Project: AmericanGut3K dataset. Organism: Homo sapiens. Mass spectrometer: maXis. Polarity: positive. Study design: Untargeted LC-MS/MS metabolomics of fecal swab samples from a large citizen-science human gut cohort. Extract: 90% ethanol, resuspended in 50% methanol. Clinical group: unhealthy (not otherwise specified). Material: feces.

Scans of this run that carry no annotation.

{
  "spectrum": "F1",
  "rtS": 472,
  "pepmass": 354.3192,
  "msms": {"86.051": 10, "117.073": 11, "145.113": 9, "222.250": 9, "293.276": 8, "313.303": 12, "331.305": 100, "332.304": 31, "332.897": 9, "349.316": 13}
}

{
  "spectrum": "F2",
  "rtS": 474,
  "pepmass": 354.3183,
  "msms": {"75.024": 11, "95.015": 12, "102.040": 14, "117.073": 10, "147.083": 15, "295.287": 11, "313.296": 13, "331.303": 100, "332.302": 29, "354.316": 52}
}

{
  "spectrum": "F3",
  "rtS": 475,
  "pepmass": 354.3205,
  "msms": {"77.006": 24, "95.015": 16, "117.074": 15, "131.089": 14, "147.085": 24, "313.295": 38, "314.295": 12, "331.302": 100, "332.308": 33, "354.318": 91}
}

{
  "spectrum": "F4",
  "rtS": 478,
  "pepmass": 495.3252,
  "msms": {"87.043": 9, "89.059": 17, "133.089": 9, "166.094": 7, "177.116": 8, "267.269": 9, "311.294": 100, "312.301": 14, "477.399": 10, "495.324": 66}
}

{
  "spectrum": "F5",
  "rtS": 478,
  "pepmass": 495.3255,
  "msms": {"89.060": 18, "133.082": 19, "134.089": 8, "151.096": 7, "177.108": 7, "203.172": 6, "311.293": 68, "312.296": 22, "313.297": 8, "495.325": 100}
}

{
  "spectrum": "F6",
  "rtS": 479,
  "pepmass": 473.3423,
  "msms": {"85.104": 10, "89.060": 25, "95.083": 20, "133.083": 11, "152.998": 7, "265.161": 8, "311.295": 100, "312.295": 20, "470.355": 7, "471.330": 35}
}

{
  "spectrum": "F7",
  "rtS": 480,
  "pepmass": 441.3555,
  "msms": {"85.095": 5, "87.043": 8, "89.059": 5, "95.083": 9, "98.061": 5, "111.115": 6, "173.132": 6, "254.138": 6, "429.320": 6, "441.353": 100}
}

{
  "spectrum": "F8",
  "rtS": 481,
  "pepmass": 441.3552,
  "msms": {"119.084": 7, "133.083": 8, "184.072": 9, "188.072": 9, "188.109": 8, "233.134": 8, "311.302": 7, "334.223": 11, "438.436": 7, "441.355": 100}
}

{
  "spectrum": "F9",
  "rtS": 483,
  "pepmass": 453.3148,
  "msms": {"89.059": 8, "98.983": 12, "103.007": 5, "116.994": 6, "211.146": 5, "311.297": 13, "371.241": 5, "450.409": 7, "451.359": 7, "453.317": 100}
}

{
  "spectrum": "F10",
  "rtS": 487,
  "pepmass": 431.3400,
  "msms": {"98.983": 12, "125.095": 3, "156.994": 3, "197.010": 3, "204.097": 3, "311.292": 100, "312.240": 4, "312.297": 12, "429.295": 5, "429.321": 5}
}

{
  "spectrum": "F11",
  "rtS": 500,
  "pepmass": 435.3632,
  "msms": {"85.103": 7, "98.983": 100, "116.995": 15, "121.102": 5, "184.892": 4, "197.009": 5, "213.011": 5, "214.992": 6, "267.168": 5, "433.301": 12}
}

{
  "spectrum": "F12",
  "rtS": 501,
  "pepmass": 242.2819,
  "msms": {"85.101": 10, "118.947": 2, "155.972": 1, "197.185": 1, "207.960": 2, "242.283": 100}
}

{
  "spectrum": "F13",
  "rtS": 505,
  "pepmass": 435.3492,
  "msms": {"98.983": 100, "100.988": 6, "116.996": 15, "179.000": 6, "213.006": 6, "214.015": 8, "229.000": 11, "232.992": 7, "267.171": 8, "433.300": 10}
}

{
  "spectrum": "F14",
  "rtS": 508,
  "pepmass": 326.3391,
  "msms": {"133.093": 11, "137.058": 11, "139.110": 7, "270.118": 8, "284.298": 53, "285.295": 6, "303.033": 7, "310.304": 6, "324.358": 6, "326.340": 100}
}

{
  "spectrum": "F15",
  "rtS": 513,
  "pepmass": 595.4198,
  "msms": {"99.078": 7, "117.087": 10, "157.122": 6, "166.132": 11, "309.324": 15, "310.310": 100, "311.313": 11, "312.294": 9, "327.343": 13, "593.596": 16}
}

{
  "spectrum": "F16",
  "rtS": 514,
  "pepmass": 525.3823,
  "msms": {"177.094": 5, "265.197": 6, "371.234": 6, "400.986": 5, "495.830": 7, "499.439": 5, "522.600": 16, "523.328": 5, "523.582": 5, "525.378": 100}
}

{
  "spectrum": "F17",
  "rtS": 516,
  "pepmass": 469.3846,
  "msms": {"195.068": 8, "239.150": 7, "243.247": 7, "466.501": 17, "466.537": 8, "467.312": 13, "467.363": 12, "467.495": 16, "467.530": 19, "469.389": 100}
}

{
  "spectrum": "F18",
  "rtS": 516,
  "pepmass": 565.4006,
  "msms": {"86.060": 51, "99.082": 30, "117.088": 38, "265.261": 26, "282.278": 77, "283.268": 29, "310.312": 100, "311.298": 38, "312.293": 25, "562.341": 23}
}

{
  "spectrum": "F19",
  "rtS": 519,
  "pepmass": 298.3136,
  "msms": {"109.065": 7, "154.157": 9, "165.126": 7, "223.168": 7, "228.022": 6, "236.069": 5, "283.026": 5, "284.027": 6, "298.314": 100}
}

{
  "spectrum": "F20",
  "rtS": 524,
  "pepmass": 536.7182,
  "msms": {"81.030": 38, "87.043": 31, "117.089": 33, "175.132": 31, "215.150": 13, "282.281": 100, "291.212": 17, "339.326": 48, "340.327": 14, "487.328": 18}
}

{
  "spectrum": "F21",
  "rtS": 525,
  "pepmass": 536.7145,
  "msms": {"117.090": 55, "175.133": 26, "215.146": 16, "223.064": 14, "281.293": 29, "282.278": 100, "299.311": 18, "339.326": 48, "340.329": 17, "355.074": 18}
}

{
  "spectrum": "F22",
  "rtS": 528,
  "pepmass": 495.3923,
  "msms": {"84.059": 3, "98.984": 100, "116.995": 10, "267.170": 14, "268.168": 4, "435.359": 16, "436.357": 5, "437.388": 3, "457.358": 5, "493.238": 8}
}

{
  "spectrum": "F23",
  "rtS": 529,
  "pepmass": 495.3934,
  "msms": {"83.085": 2, "98.983": 100, "116.993": 8, "239.153": 2, "257.224": 2, "267.172": 18, "268.171": 2, "435.358": 19, "436.361": 3, "457.325": 2}
}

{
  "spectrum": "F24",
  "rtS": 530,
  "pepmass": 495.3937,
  "msms": {"98.984": 100, "116.991": 6, "267.173": 19, "268.175": 5, "435.357": 20, "436.349": 4, "457.345": 7, "492.234": 2, "493.440": 3, "493.545": 3}
}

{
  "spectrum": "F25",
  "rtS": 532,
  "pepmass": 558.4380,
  "msms": {"87.046": 8, "117.091": 14, "124.086": 100, "125.089": 10, "175.130": 9, "233.181": 7, "261.170": 6, "358.279": 7, "555.429": 15, "556.380": 5}
}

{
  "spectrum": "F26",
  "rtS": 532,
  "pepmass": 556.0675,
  "msms": {"98.989": 12, "117.093": 21, "120.059": 9, "124.085": 100, "175.131": 24, "221.155": 9, "233.172": 20, "477.332": 9, "553.847": 14, "554.383": 9}
}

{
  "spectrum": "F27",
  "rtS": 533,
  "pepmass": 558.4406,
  "msms": {"117.091": 18, "124.087": 100, "175.134": 6, "215.142": 5, "233.172": 22, "291.222": 6, "357.280": 9, "515.328": 9, "556.360": 9, "556.438": 6}
}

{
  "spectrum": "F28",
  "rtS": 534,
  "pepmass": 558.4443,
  "msms": {"97.100": 10, "117.090": 16, "124.087": 100, "157.126": 6, "186.127": 12, "204.896": 7, "215.142": 13, "233.176": 9, "555.423": 8, "556.400": 9}
}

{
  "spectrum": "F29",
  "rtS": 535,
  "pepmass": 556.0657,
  "msms": {"87.041": 9, "98.983": 14, "117.091": 40, "124.087": 100, "175.134": 11, "183.209": 10, "186.125": 14, "206.120": 8, "215.098": 9, "215.146": 17}
}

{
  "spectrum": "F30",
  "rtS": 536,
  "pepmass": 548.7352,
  "msms": {"99.080": 14, "108.087": 10, "114.093": 10, "115.073": 9, "117.090": 100, "175.131": 68, "176.134": 9, "233.175": 27, "291.223": 9, "349.253": 11}
}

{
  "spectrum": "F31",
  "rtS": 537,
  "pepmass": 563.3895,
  "msms": {"117.091": 25, "175.133": 39, "215.143": 19, "244.165": 25, "273.186": 26, "282.282": 43, "299.308": 19, "310.312": 33, "560.389": 22, "561.324": 100}
}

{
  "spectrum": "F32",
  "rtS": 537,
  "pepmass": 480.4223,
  "msms": {"87.043": 8, "98.983": 100, "116.993": 19, "148.120": 8, "254.047": 8, "267.171": 19, "268.176": 7, "277.152": 8, "435.366": 9, "436.368": 13}
}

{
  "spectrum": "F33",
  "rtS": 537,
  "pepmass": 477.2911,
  "msms": {"80.973": 2, "85.102": 2, "98.983": 100, "116.994": 6, "267.172": 14, "268.175": 4, "435.360": 16, "436.364": 6}
}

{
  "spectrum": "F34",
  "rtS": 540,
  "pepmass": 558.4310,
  "msms": {"87.042": 8, "98.984": 22, "117.090": 24, "124.086": 100, "175.131": 23, "215.144": 19, "233.177": 12, "244.167": 20, "556.349": 10, "556.431": 11}
}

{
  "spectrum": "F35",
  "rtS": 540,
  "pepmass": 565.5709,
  "msms": {"87.042": 18, "186.123": 22, "235.182": 18, "282.276": 51, "299.303": 31, "309.327": 18, "310.314": 100, "311.312": 14, "563.372": 15, "565.565": 42}
}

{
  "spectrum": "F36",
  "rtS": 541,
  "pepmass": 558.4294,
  "msms": {"98.984": 12, "117.072": 7, "117.084": 8, "124.041": 7, "124.085": 100, "186.129": 11, "215.149": 13, "233.170": 14, "267.175": 7, "555.447": 13}
}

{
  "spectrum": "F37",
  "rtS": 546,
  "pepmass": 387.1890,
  "msms": {"176.987": 38, "225.038": 32, "283.150": 33, "322.302": 33, "339.361": 59, "341.189": 90, "370.309": 39, "371.260": 38, "385.260": 100, "385.299": 49}
}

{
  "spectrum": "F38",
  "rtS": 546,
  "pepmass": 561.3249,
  "msms": {"124.087": 98, "282.279": 52, "299.308": 18, "309.327": 15, "310.309": 100, "327.339": 18, "515.309": 13, "559.374": 65, "559.512": 13, "561.329": 49}
}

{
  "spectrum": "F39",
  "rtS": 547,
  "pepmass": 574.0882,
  "msms": {"81.032": 18, "95.084": 14, "117.089": 100, "171.858": 14, "175.135": 39, "197.121": 15, "215.147": 29, "233.176": 43, "571.437": 19, "572.035": 43}
}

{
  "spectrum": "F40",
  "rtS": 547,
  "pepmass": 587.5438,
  "msms": {"117.092": 17, "160.098": 5, "175.131": 10, "186.123": 6, "233.175": 8, "344.250": 6, "531.248": 6, "558.012": 25, "586.043": 36, "587.549": 100}
}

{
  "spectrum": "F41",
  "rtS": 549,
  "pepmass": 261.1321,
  "msms": {"237.953": 9, "245.223": 6, "261.134": 100}
}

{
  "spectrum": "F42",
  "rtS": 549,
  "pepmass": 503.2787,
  "msms": {"83.085": 47, "98.984": 35, "134.088": 37, "175.134": 40, "254.243": 39, "369.289": 39, "411.263": 45, "456.087": 37, "457.284": 47, "501.345": 100}
}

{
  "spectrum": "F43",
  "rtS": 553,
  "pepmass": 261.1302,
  "msms": {"189.055": 6, "193.195": 7, "234.073": 5, "245.106": 7, "261.130": 100}
}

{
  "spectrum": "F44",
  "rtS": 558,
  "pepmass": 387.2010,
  "msms": {"107.088": 43, "109.099": 43, "129.071": 59, "223.065": 43, "229.184": 46, "301.270": 45, "341.183": 100, "345.280": 46, "385.256": 90, "385.298": 51}
}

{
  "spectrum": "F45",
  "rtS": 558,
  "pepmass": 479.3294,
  "msms": {"87.044": 3, "98.983": 100, "116.994": 9, "175.084": 2, "267.171": 22, "268.175": 2, "269.169": 2, "432.357": 2, "435.360": 16, "436.364": 10}
}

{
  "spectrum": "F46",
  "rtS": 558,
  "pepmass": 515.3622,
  "msms": {"108.042": 8, "146.026": 9, "148.119": 10, "283.269": 9, "470.342": 9, "512.520": 10, "513.358": 12, "513.419": 12, "513.523": 10, "515.358": 100}
}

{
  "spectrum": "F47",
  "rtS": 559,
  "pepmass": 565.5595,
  "msms": {"281.295": 18, "282.279": 99, "283.281": 20, "299.305": 17, "300.307": 7, "309.327": 15, "310.311": 97, "311.315": 20, "327.338": 15, "565.567": 100}
}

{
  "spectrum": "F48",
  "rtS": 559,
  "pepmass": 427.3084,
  "msms": {"83.087": 10, "141.127": 10, "149.119": 9, "151.074": 8, "253.260": 10, "257.014": 9, "309.337": 11, "383.114": 9, "425.446": 10, "427.302": 100}
}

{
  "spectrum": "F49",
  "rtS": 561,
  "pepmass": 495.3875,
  "msms": {"93.069": 3, "98.984": 100, "267.173": 18, "268.177": 7, "269.306": 3, "435.294": 3, "435.359": 22, "436.369": 5, "457.338": 6, "489.814": 3}
}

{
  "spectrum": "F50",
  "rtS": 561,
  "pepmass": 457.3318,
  "msms": {"83.085": 85, "85.029": 79, "149.135": 85, "175.062": 91, "262.220": 97, "276.036": 88, "289.151": 100, "297.035": 94, "376.422": 94, "454.348": 79}
}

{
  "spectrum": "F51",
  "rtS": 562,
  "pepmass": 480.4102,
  "msms": {"80.973": 5, "98.983": 100, "100.988": 7, "116.996": 6, "133.100": 4, "226.219": 4, "267.176": 13, "268.174": 15, "436.363": 7, "478.306": 5}
}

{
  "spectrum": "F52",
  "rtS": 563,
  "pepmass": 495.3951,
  "msms": {"85.101": 4, "98.983": 100, "229.121": 2, "267.170": 24, "435.364": 20, "436.359": 6, "457.336": 4, "476.496": 2, "492.482": 3, "493.232": 3}
}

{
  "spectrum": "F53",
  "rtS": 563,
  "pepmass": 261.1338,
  "msms": {"131.085": 8, "208.113": 7, "218.095": 6, "219.091": 7, "259.118": 5, "261.132": 100}
}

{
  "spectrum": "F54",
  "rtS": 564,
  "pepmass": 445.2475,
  "msms": {"98.983": 8, "109.099": 7, "145.099": 7, "341.191": 15, "359.026": 6, "399.242": 16, "442.431": 6, "443.285": 6, "443.337": 41, "445.244": 100}
}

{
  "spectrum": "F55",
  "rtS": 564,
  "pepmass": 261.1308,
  "msms": {"109.103": 9, "149.061": 5, "234.084": 6, "261.130": 100}
}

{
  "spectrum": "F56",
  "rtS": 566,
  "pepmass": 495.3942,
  "msms": {"98.025": 4, "98.984": 100, "116.995": 8, "267.173": 35, "268.176": 3, "435.356": 32, "436.363": 9, "457.342": 8, "493.222": 4, "493.304": 3}
}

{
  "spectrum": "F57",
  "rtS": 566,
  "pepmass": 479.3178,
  "msms": {"87.043": 2, "98.984": 100, "100.986": 2, "116.994": 10, "267.175": 17, "268.172": 4, "269.175": 2, "435.363": 13, "436.368": 8, "479.321": 10}
}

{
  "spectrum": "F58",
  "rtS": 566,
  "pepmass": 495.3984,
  "msms": {"98.983": 100, "99.117": 2, "116.995": 6, "267.172": 16, "268.175": 5, "283.178": 3, "435.362": 12, "436.366": 10, "457.340": 5, "465.384": 3}
}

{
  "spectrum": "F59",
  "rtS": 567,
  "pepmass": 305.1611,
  "msms": {"218.986": 7, "229.100": 7, "229.145": 7, "240.883": 7, "255.145": 5, "299.912": 7, "303.087": 12, "303.139": 6, "303.252": 12, "305.158": 100}
}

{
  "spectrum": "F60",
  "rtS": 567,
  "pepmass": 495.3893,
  "msms": {"98.984": 100, "116.994": 14, "267.173": 17, "343.075": 2, "435.365": 21, "436.363": 12, "457.344": 9, "475.405": 3, "493.224": 4, "493.409": 2}
}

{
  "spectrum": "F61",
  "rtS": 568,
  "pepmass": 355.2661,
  "msms": {"91.060": 10, "93.071": 8, "119.087": 8, "227.178": 9, "261.144": 10, "310.313": 8, "338.257": 11, "338.343": 16, "353.240": 9, "355.261": 100}
}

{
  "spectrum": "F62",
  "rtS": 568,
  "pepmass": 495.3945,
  "msms": {"98.984": 100, "267.173": 17, "268.172": 5, "289.147": 2, "327.153": 3, "420.251": 2, "435.362": 16, "436.361": 7, "457.339": 5, "493.215": 3}
}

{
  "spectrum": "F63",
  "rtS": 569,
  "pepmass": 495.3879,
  "msms": {"98.983": 100, "100.987": 3, "116.995": 6, "267.172": 21, "268.172": 2, "435.357": 16, "436.350": 4, "457.336": 6, "492.541": 2, "493.552": 3}
}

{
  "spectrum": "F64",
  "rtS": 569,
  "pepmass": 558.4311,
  "msms": {"80.902": 5, "87.043": 5, "98.981": 5, "124.086": 100, "125.086": 8, "282.277": 6, "284.296": 7, "538.527": 5, "555.442": 4, "556.534": 7}
}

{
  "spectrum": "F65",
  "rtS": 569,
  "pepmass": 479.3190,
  "msms": {"87.046": 2, "98.983": 100, "116.996": 6, "267.170": 17, "268.178": 5, "339.297": 2, "353.292": 2, "435.358": 12, "436.344": 5, "479.322": 11}
}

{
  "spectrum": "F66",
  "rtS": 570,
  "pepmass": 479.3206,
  "msms": {"80.974": 2, "87.043": 2, "98.984": 100, "116.994": 10, "267.173": 16, "267.237": 1, "268.181": 3, "435.360": 11, "436.353": 6, "479.327": 14}
}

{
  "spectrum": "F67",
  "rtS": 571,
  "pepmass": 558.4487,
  "msms": {"81.071": 4, "98.985": 5, "124.086": 100, "125.086": 8, "290.165": 4, "435.353": 7, "515.322": 5, "540.432": 4, "556.371": 7, "556.525": 5}
}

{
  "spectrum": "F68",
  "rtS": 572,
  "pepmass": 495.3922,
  "msms": {"98.983": 100, "116.993": 6, "267.169": 22, "268.169": 5, "269.172": 2, "435.358": 23, "436.364": 6, "437.364": 2, "457.339": 9, "458.337": 2}
}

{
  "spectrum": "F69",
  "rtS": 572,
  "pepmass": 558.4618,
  "msms": {"123.091": 6, "124.087": 100, "125.086": 4, "126.061": 4, "353.050": 3, "515.312": 8, "540.364": 3, "556.371": 9, "556.459": 3, "556.528": 3}
}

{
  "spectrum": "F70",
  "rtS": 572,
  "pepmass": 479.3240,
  "msms": {"98.984": 100, "100.986": 2, "116.994": 8, "124.936": 2, "267.176": 14, "268.176": 2, "435.357": 15, "436.361": 5, "437.371": 2, "479.322": 7}
}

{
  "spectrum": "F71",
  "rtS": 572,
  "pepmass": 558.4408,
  "msms": {"87.042": 6, "98.987": 8, "123.093": 6, "124.087": 100, "125.092": 11, "261.172": 8, "308.269": 4, "529.792": 4, "538.526": 7, "555.416": 4}
}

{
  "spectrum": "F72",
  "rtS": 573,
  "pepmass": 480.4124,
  "msms": {"87.044": 8, "98.984": 100, "124.942": 5, "254.771": 6, "267.171": 5, "311.133": 8, "435.368": 10, "436.353": 6, "460.283": 5, "465.366": 5}
}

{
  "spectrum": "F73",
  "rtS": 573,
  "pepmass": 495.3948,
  "msms": {"98.984": 100, "116.996": 10, "267.173": 20, "268.173": 4, "269.178": 2, "435.362": 24, "436.359": 8, "457.337": 7, "478.493": 3, "493.216": 3}
}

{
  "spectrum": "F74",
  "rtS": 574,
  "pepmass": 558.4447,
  "msms": {"87.048": 3, "98.983": 5, "123.091": 4, "124.087": 100, "125.080": 5, "203.124": 4, "223.062": 3, "515.304": 3, "538.519": 3, "556.363": 6}
}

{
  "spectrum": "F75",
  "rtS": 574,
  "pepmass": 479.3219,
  "msms": {"98.983": 100, "100.991": 3, "116.994": 7, "267.171": 11, "268.177": 8, "285.190": 2, "311.134": 2, "435.362": 11, "436.364": 6, "479.320": 14}
}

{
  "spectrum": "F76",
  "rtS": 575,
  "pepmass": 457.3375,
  "msms": {"137.003": 3, "139.148": 4, "171.015": 5, "217.195": 4, "227.189": 3, "238.928": 3, "379.830": 4, "387.287": 4, "455.342": 5, "457.339": 100}
}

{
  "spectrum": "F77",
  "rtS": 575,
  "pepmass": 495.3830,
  "msms": {"98.983": 100, "116.993": 11, "203.133": 2, "255.186": 2, "267.170": 24, "268.144": 2, "435.361": 20, "436.365": 8, "457.339": 3, "493.222": 4}
}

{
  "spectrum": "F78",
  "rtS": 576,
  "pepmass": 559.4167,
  "msms": {"87.043": 5, "123.087": 4, "124.087": 100, "125.070": 6, "125.093": 7, "189.131": 4, "347.736": 4, "515.317": 11, "536.486": 4, "557.268": 5}
}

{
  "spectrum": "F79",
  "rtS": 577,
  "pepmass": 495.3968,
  "msms": {"98.984": 100, "116.993": 7, "267.172": 14, "435.357": 14, "436.364": 3, "457.342": 6, "458.345": 2, "480.963": 2, "493.226": 2, "493.509": 2}
}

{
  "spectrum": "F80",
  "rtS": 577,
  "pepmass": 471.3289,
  "msms": {"98.982": 5, "158.101": 6, "171.130": 7, "181.081": 6, "234.221": 5, "244.204": 7, "345.334": 5, "468.387": 6, "469.322": 6, "471.331": 100}
}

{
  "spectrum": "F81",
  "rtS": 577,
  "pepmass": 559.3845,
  "msms": {"87.047": 6, "98.983": 7, "99.045": 4, "124.087": 100, "125.086": 9, "267.172": 4, "515.342": 3, "556.373": 7, "557.398": 6, "559.384": 38}
}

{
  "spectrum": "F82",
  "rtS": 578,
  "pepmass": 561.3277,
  "msms": {"98.983": 5, "124.087": 100, "125.088": 20, "282.279": 11, "310.309": 21, "435.360": 7, "515.332": 7, "559.379": 59, "559.508": 6, "561.321": 43}
}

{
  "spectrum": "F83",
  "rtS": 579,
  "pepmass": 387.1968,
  "msms": {"97.100": 7, "122.070": 8, "133.092": 10, "143.109": 7, "229.044": 7, "339.347": 8, "341.200": 10, "341.657": 7, "385.258": 23, "387.197": 100}
}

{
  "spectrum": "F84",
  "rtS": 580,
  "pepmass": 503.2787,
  "msms": {"98.983": 9, "140.029": 4, "195.143": 4, "303.220": 4, "455.297": 4, "457.273": 13, "458.272": 5, "501.263": 6, "501.334": 11, "503.282": 100}
}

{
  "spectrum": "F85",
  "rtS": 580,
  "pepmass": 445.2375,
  "msms": {"165.088": 8, "189.164": 13, "335.224": 11, "341.197": 11, "387.197": 8, "442.452": 13, "443.181": 8, "443.289": 21, "443.322": 28, "445.242": 100}
}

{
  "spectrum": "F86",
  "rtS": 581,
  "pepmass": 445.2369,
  "msms": {"98.094": 5, "98.983": 6, "115.078": 5, "246.066": 5, "301.166": 5, "399.233": 12, "429.094": 7, "443.300": 15, "443.335": 34, "445.242": 100}
}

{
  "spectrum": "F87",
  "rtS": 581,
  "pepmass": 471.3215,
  "msms": {"117.089": 6, "134.063": 8, "143.043": 5, "161.078": 4, "163.073": 6, "460.169": 6, "468.458": 7, "469.217": 6, "469.305": 13, "471.329": 100}
}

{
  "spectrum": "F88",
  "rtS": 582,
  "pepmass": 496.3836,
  "msms": {"98.984": 100, "116.993": 8, "267.173": 19, "285.179": 4, "435.359": 18, "436.376": 6, "457.335": 15, "458.335": 5, "493.238": 4, "494.586": 4}
}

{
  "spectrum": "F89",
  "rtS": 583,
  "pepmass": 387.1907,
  "msms": {"81.068": 10, "125.095": 10, "195.156": 9, "223.064": 9, "250.195": 10, "283.154": 11, "339.340": 19, "341.197": 22, "385.184": 10, "385.258": 100}
}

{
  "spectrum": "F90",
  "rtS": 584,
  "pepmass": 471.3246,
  "msms": {"138.974": 4, "175.149": 7, "227.141": 5, "273.200": 5, "323.315": 3, "412.213": 4, "468.991": 5, "469.269": 6, "469.317": 6, "471.331": 100}
}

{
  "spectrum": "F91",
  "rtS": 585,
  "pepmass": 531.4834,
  "msms": {"150.090": 10, "176.018": 10, "190.964": 9, "309.357": 9, "320.250": 10, "507.866": 10, "529.356": 18, "529.397": 15, "529.444": 9, "531.489": 100}
}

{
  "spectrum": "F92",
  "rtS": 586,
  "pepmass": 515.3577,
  "msms": {"177.963": 9, "190.906": 10, "317.045": 9, "329.184": 7, "475.308": 8, "512.383": 12, "513.328": 8, "513.382": 11, "513.532": 10, "515.356": 100}
}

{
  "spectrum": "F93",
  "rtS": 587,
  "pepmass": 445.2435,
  "msms": {"109.055": 8, "191.157": 7, "221.123": 8, "399.230": 16, "442.450": 10, "443.258": 8, "443.292": 8, "443.336": 35, "443.424": 14, "445.238": 100}
}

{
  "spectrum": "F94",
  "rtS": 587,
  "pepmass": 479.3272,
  "msms": {"98.983": 100, "100.992": 4, "102.058": 3, "116.994": 15, "267.171": 13, "311.137": 4, "435.361": 15, "436.365": 5, "437.358": 3, "479.323": 59}
}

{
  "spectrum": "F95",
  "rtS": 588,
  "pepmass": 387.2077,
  "msms": {"86.067": 12, "107.954": 15, "122.094": 11, "193.086": 16, "220.974": 12, "340.837": 27, "341.194": 29, "342.206": 15, "385.250": 100, "385.288": 36}
}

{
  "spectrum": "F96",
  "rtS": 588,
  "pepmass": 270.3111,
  "msms": {"85.103": 8, "91.054": 9, "97.100": 5, "101.072": 5, "251.164": 3, "254.166": 4, "270.315": 100}
}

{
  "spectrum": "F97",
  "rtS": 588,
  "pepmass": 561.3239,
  "msms": {"124.085": 100, "125.081": 23, "282.280": 21, "310.312": 24, "457.270": 10, "469.306": 11, "479.328": 8, "559.379": 85, "559.514": 20, "561.320": 99}
}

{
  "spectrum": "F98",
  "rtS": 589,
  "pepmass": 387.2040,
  "msms": {"83.052": 7, "95.084": 7, "169.124": 6, "180.880": 5, "185.882": 3, "225.038": 5, "338.344": 5, "341.198": 5, "385.262": 35, "387.202": 100}
}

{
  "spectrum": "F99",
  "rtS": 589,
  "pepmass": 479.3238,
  "msms": {"98.983": 100, "116.993": 9, "124.941": 2, "216.932": 2, "220.943": 2, "267.172": 11, "435.358": 14, "436.360": 4, "472.523": 2, "479.322": 49}
}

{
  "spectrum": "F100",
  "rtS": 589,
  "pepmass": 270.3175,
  "msms": {"152.118": 6, "171.062": 6, "181.071": 4, "208.915": 5, "213.124": 5, "242.986": 7, "270.314": 100}
}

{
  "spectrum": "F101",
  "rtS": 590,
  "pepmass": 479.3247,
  "msms": {"98.983": 100, "116.993": 5, "124.937": 9, "228.232": 5, "256.264": 6, "267.171": 18, "269.177": 6, "435.359": 15, "436.360": 7, "479.321": 65}
}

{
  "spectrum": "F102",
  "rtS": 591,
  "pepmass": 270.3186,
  "msms": {"99.118": 4, "135.006": 4, "153.034": 5, "167.107": 4, "176.034": 5, "268.265": 4, "270.315": 100}
}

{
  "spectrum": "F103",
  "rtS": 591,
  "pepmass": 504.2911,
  "msms": {"207.139": 21, "237.230": 16, "286.209": 15, "399.241": 11, "422.964": 14, "455.323": 16, "457.272": 34, "458.284": 12, "502.325": 34, "504.288": 100}
}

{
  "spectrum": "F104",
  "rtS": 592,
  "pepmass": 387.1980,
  "msms": {"118.042": 4, "132.983": 4, "321.207": 5, "339.345": 6, "341.195": 11, "385.202": 7, "385.254": 17, "385.294": 8, "385.338": 4, "387.198": 100}
}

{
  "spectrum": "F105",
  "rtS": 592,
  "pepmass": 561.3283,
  "msms": {"124.087": 65, "124.122": 6, "282.282": 12, "515.326": 15, "559.129": 8, "559.243": 6, "559.382": 100, "559.475": 9, "559.518": 23, "561.326": 73}
}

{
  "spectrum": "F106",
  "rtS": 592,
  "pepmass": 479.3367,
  "msms": {"98.983": 100, "124.933": 5, "125.068": 3, "140.073": 3, "267.169": 13, "311.136": 10, "353.265": 3, "435.359": 15, "436.364": 10, "476.272": 4}
}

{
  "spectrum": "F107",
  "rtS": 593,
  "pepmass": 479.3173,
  "msms": {"87.042": 4, "98.983": 100, "100.989": 7, "116.995": 16, "228.233": 4, "267.170": 8, "268.178": 3, "311.131": 7, "435.359": 16, "436.364": 10}
}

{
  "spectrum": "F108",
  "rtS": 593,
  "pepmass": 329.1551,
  "msms": {"176.995": 8, "247.901": 26, "268.096": 15, "284.153": 8, "310.266": 8, "310.302": 9, "314.215": 11, "327.142": 12, "327.269": 12, "329.155": 100}
}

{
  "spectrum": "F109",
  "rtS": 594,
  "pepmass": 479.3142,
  "msms": {"98.960": 3, "98.983": 100, "116.994": 5, "124.934": 3, "267.172": 7, "268.176": 6, "421.345": 4, "423.362": 3, "435.365": 12, "437.374": 5}
}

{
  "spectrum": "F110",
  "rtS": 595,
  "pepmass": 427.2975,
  "msms": {"87.042": 9, "219.208": 7, "240.169": 11, "263.013": 7, "299.062": 10, "379.696": 10, "381.244": 5, "424.495": 6, "425.290": 8, "427.302": 100}
}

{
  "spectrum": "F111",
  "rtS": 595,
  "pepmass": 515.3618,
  "msms": {"121.102": 6, "176.966": 9, "179.106": 6, "348.119": 6, "476.988": 7, "493.324": 6, "498.127": 7, "512.487": 7, "513.207": 6, "515.356": 100}
}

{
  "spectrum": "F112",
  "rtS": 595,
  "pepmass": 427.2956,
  "msms": {"111.005": 44, "166.090": 51, "241.202": 85, "265.245": 51, "344.980": 59, "384.996": 54, "422.090": 56, "424.420": 59, "425.179": 49, "425.359": 100}
}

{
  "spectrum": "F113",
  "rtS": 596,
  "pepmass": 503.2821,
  "msms": {"87.042": 6, "201.177": 6, "328.219": 5, "336.985": 5, "354.237": 5, "454.428": 6, "457.282": 17, "500.388": 5, "501.349": 17, "503.279": 100}
}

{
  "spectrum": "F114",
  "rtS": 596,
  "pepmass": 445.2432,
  "msms": {"89.062": 4, "151.076": 3, "257.146": 4, "341.190": 4, "394.882": 4, "399.233": 9, "443.297": 14, "443.342": 13, "443.436": 4, "445.242": 100}
}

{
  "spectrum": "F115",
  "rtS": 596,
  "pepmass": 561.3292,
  "msms": {"124.087": 62, "124.138": 7, "282.285": 11, "299.310": 8, "310.307": 13, "457.289": 7, "479.320": 8, "515.320": 16, "559.383": 100, "559.518": 31}
}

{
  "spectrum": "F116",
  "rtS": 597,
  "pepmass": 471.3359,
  "msms": {"133.084": 5, "175.108": 4, "333.266": 5, "343.978": 4, "353.328": 4, "414.380": 6, "468.356": 5, "469.202": 4, "469.239": 10, "471.330": 100}
}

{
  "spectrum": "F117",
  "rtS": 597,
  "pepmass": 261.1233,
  "msms": {"123.079": 76, "153.063": 52, "179.068": 94, "189.092": 67, "206.115": 100, "215.140": 55, "231.083": 67, "244.177": 94, "259.120": 52}
}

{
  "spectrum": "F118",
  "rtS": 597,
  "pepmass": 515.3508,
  "msms": {"236.106": 5, "309.107": 3, "357.207": 4, "403.087": 4, "512.324": 4, "512.393": 4, "513.417": 5, "513.499": 6, "513.529": 5, "515.354": 100}
}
